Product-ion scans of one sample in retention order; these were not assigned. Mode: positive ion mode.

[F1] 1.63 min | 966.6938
459.2556 (I=2) | 460.2612 (I=1) | 496.3461 (I=3) | 502.3495 (I=1) | 518.3241 (I=42) | 519.3245 (I=22) | 520.3292 (I=15) | 544.3263 (I=1) | 544.3494 (I=1) | 767.4813 (I=2) | 966.6873 (I=100)

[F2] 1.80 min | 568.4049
184.0732 (I=29) | 492.3479 (I=3) | 509.2748 (I=4) | 510.3573 (I=100) | 568.4092 (I=18)

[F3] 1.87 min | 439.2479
107.0874 (I=2) | 133.0655 (I=4) | 135.0803 (I=6) | 159.1212 (I=3) | 161.1323 (I=2) | 199.1145 (I=3) | 207.1007 (I=5) | 263.1294 (I=6) | 305.1765 (I=4) | 319.1950 (I=100) | 320.2032 (I=4) | 337.2105 (I=3) | 379.2174 (I=18) | 386.3147 (I=2) | 439.2501 (I=71)

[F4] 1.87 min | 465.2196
119.0874 (I=12) | 131.0860 (I=6) | 145.1019 (I=4) | 147.0224 (I=7) | 149.0559 (I=4) | 163.1534 (I=3) | 164.1523 (I=5) | 195.1225 (I=4) | 197.0720 (I=14) | 205.1072 (I=7) | 206.1628 (I=4) | 209.1353 (I=3) | 220.1249 (I=30) | 223.1626 (I=29) | 224.1767 (I=16) | 225.0678 (I=7) | 235.1492 (I=100) | 237.1622 (I=30) | 259.0102 (I=10) | 281.1125 (I=9) | 289.2172 (I=5) | 299.1203 (I=8) | 301.1366 (I=6) | 313.1366 (I=9) | 313.1524 (I=4) | 331.1479 (I=70) | 370.3264 (I=5) | 401.3264 (I=5) | 402.3490 (I=4) | 405.2590 (I=8) | 409.1218 (I=4) | 412.3337 (I=19) | 429.3562 (I=3) | 430.3449 (I=25) | 447.3606 (I=5) | 448.3555 (I=64)

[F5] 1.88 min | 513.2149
184.0738 (I=3) | 250.9851 (I=3) | 457.1526 (I=100) | 478.3936 (I=3) | 496.4065 (I=4) | 513.2150 (I=49)

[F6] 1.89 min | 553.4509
59.0627 (I=16) | 88.1142 (I=5) | 89.1229 (I=2) | 265.2230 (I=2) | 295.2390 (I=2) | 371.2254 (I=2) | 475.3816 (I=1) | 477.2462 (I=3) | 492.2488 (I=1) | 493.3204 (I=3) | 495.2488 (I=2) | 497.0878 (I=1) | 499.4576 (I=4) | 500.3864 (I=1) | 500.4180 (I=3) | 510.2512 (I=2) | 511.3351 (I=3) | 517.4620 (I=5) | 518.3727 (I=1) | 535.3024 (I=1) | 535.4037 (I=2) | 535.4269 (I=3) | 536.2972 (I=10) | 536.4280 (I=4) | 536.4395 (I=2) | 553.4580 (I=100)

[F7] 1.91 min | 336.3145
57.0727 (I=3) | 71.0868 (I=3) | 89.0606 (I=15) | 109.1006 (I=2) | 123.1173 (I=2) | 133.0851 (I=8) | 151.0961 (I=66) | 169.1563 (I=7) | 240.2311 (I=2) | 301.2900 (I=8) | 319.2542 (I=4) | 319.2858 (I=100)

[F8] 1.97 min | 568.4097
104.1069 (I=2) | 184.0730 (I=11) | 492.3448 (I=6) | 510.3561 (I=100) | 568.4098 (I=16)

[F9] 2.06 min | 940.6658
410.3652 (I=2) | 438.3795 (I=4) | 473.2654 (I=6) | 473.2768 (I=3) | 516.3643 (I=6) | 532.3389 (I=100) | 589.3380 (I=4) | 940.6702 (I=67)

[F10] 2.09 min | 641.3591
111.0913 (I=59) | 119.0891 (I=2) | 153.1308 (I=2) | 153.1474 (I=1) | 363.3004 (I=1) | 531.2635 (I=2) | 531.2798 (I=2) | 581.3279 (I=6) | 581.3569 (I=3) | 581.3760 (I=3) | 583.2818 (I=3) | 605.2637 (I=2) | 641.3608 (I=100)

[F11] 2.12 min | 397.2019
91.0556 (I=2) | 111.0446 (I=1) | 117.0744 (I=2) | 119.0296 (I=1) | 119.0857 (I=43) | 129.0543 (I=1) | 133.0604 (I=3) | 133.0734 (I=1) | 135.0792 (I=2) | 175.0139 (I=1) | 181.1019 (I=2) | 185.0980 (I=1) | 187.1023 (I=2) | 196.1251 (I=1) | 197.1232 (I=2) | 198.1355 (I=1) | 199.1177 (I=3) | 217.1947 (I=1) | 227.1077 (I=1) | 263.1279 (I=22) | 296.2070 (I=2) | 380.3090 (I=1) | 380.3563 (I=3) | 397.2025 (I=100)

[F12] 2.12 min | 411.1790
59.0629 (I=10) | 89.0607 (I=3) | 105.0726 (I=9) | 111.0461 (I=2) | 133.0658 (I=96) | 177.1133 (I=19) | 180.1736 (I=11) | 186.2230 (I=3) | 243.0951 (I=11) | 253.1840 (I=7) | 261.1043 (I=5) | 277.0995 (I=10) | 291.2345 (I=8) | 296.1864 (I=25) | 304.6891 (I=4) | 304.7050 (I=12) | 327.0767 (I=6) | 351.2343 (I=19) | 371.2305 (I=16) | 375.3112 (I=2) | 393.3005 (I=11) | 393.3327 (I=4) | 393.3537 (I=7) | 394.3607 (I=4) | 411.1750 (I=100)

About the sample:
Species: Homo sapiens
Method: reversed-phase LC-MS positive mode QTOF
Neuropathy: absent
Clinical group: diabetic
Material: plasma
Study: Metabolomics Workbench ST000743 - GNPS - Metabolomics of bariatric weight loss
